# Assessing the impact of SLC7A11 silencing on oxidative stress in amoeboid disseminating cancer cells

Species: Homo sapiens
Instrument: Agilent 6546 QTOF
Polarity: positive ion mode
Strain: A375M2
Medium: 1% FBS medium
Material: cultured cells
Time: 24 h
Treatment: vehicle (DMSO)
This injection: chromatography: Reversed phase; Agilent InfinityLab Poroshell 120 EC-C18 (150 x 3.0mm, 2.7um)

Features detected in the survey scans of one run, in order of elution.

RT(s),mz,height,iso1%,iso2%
252,397.261,8.8e3,-,-
252,294.141,6.9e3,-,-
252,132.956,6.7e3,-,-
252,116.967,6.6e3,-,-
252,330.200,6.6e3,-,-
252,352.909,6.4e3,-,-
252,305.019,5.2e3,-,-
253,214.154,2.4e4,-,-
253,330.011,2.3e4,35,-
253,232.978,2.3e4,-,-
253,188.988,1.4e4,-,-
253,389.048,1.3e4,-,-
253,102.091,1.2e4,-,-
253,115.122,1.2e4,-,-
253,368.972,7.2e3,-,-
253,258.979,7.2e3,-,-
253,495.066,6.9e3,-,-
253,255.133,6.5e3,-,-
253,211.007,6.2e3,-,-
253,406.943,6.1e3,-,-
253,492.061,6.1e3,-,-
253,173.011,5.9e3,-,-
253,214.010,5.8e3,-,-
253,554.101,5.8e3,-,-
253,330.927,5.4e3,-,-
253,304.014,5.3e3,-,-
254,346.990,3.3e4,14,-
254,204.122,3.1e4,-,-
254,236.997,2.8e4,-,-
254,123.054,2.7e4,-,-
254,464.062,2.5e4,-,-
254,106.064,2.2e4,-,-
254,406.027,2.1e4,35,-
254,241.078,1.3e4,-,-
254,123.067,1.2e4,-,-
254,428.009,8.2e3,-,-
254,281.123,7.5e3,-,-
254,254.997,7.4e3,-,-
254,226.153,6.7e3,-,-
254,105.044,6.5e3,-,-
